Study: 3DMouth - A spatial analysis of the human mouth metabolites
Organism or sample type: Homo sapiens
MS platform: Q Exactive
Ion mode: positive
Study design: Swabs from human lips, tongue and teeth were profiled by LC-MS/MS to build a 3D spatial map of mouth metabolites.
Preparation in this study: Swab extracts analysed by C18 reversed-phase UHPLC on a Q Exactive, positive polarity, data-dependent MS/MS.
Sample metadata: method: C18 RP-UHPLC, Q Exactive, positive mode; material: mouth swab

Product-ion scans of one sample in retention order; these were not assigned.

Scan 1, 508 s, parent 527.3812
89.0602: 53
95.0162: 34
103.0757: 151
133.0859: 39
147.0474: 41
383.3028: 182
384.3058: 58
427.2925: 944
428.2958: 291
527.3815: 999

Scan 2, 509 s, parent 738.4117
87.0445: 32
89.0602: 69
91.0578: 45
103.0756: 999
104.0789: 50
115.0755: 38
133.0859: 45
147.0470: 108
147.1014: 250
159.1015: 37
191.0731: 47
225.0426: 270
226.0428: 49
227.0214: 47
237.0786: 76
255.0892: 35
738.4106: 58

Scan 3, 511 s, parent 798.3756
89.0601: 139
91.0578: 563
103.0756: 733
104.0789: 45
133.0858: 75
147.1014: 184
268.9778: 106
285.0092: 530
286.0095: 139
287.0075: 40
303.0197: 92
355.0694: 999
356.0699: 365
357.0677: 117
373.0799: 164
374.0805: 62
798.3777: 43

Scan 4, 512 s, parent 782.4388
87.0446: 40
89.0602: 101
91.0578: 84
95.0163: 41
103.0757: 999
104.0790: 52
115.0756: 35
133.0859: 62
147.0471: 98
147.1015: 253
159.1014: 33
191.0732: 43
225.0427: 270
226.0432: 49
227.0214: 46
237.0788: 58
249.0788: 30
309.2783: 47
355.0693: 31
782.4379: 54

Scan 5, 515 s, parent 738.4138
87.0445: 33
89.0601: 81
91.0578: 69
95.0163: 33
103.0757: 999
104.0790: 51
115.0756: 37
133.0859: 46
147.0471: 109
147.1014: 238
159.1014: 32
191.0732: 43
225.0426: 238
226.0432: 44
227.0214: 36
237.0788: 73
255.0896: 34
738.4127: 48

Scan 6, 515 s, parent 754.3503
89.0601: 112
91.0578: 552
103.0756: 588
133.0858: 67
147.1014: 152
268.9776: 103
270.3150: 78
285.0092: 528
286.0095: 131
287.0080: 37
303.0195: 91
309.2782: 298
310.2813: 64
355.0694: 999
356.0700: 376
357.0675: 121
373.0800: 161
374.0802: 59
754.3510: 34

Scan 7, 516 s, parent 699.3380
87.0446: 20
89.0602: 85
91.0580: 20
95.0163: 26
103.0757: 412
104.0792: 23
117.0911: 13
123.0807: 18
133.0860: 47
147.0471: 28
147.1015: 95
155.0701: 14
177.1124: 13
219.0751: 13
225.0429: 21
285.0106: 14
299.0611: 14
309.2784: 58
397.2130: 16
447.3478: 14
699.3408: 999

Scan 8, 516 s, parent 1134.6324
89.0602: 43
103.0757: 999
104.0791: 49
147.0490: 69
147.1015: 275
167.0554: 34
181.0708: 57
207.0869: 54
225.0429: 48
237.0788: 60
251.1127: 34
299.0611: 105
300.0624: 30

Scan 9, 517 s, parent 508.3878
89.0601: 22
91.0585: 11
95.0173: 13
103.0757: 103
133.0879: 12
145.0694: 5
147.0488: 15
147.1011: 18
225.0459: 12
297.2836: 13
435.2976: 163
436.3008: 57
508.3870: 999

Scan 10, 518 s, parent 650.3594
89.0601: 51
91.0578: 47
103.0756: 999
104.0790: 49
115.0754: 31
133.0859: 31
147.0471: 44
147.1014: 239
181.0708: 41
207.0864: 64
225.0425: 202
226.0430: 39
227.0216: 31
237.0788: 127
251.1123: 38
255.0896: 53
281.1049: 49
281.2472: 34
309.2781: 44

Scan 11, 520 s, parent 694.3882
87.0446: 41
89.0602: 107
91.0579: 132
95.0163: 48
103.0757: 999
104.0791: 55
133.0859: 61
147.0472: 102
147.1014: 266
191.0760: 46
225.0427: 283
226.0432: 55
227.0251: 46
237.0790: 77
255.0894: 40
281.2473: 49
285.0093: 45
309.2784: 215
310.2819: 75
355.0695: 45
356.0701: 43
694.3839: 35

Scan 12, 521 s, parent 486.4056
75.1003: 248
83.0866: 9
89.0608: 18
95.0171: 22
100.0761: 131
103.0756: 96
147.0483: 10
147.1024: 12
149.0722: 18
175.0509: 9
225.0447: 9
307.2658: 9
395.3105: 10
413.3233: 28
486.4050: 999
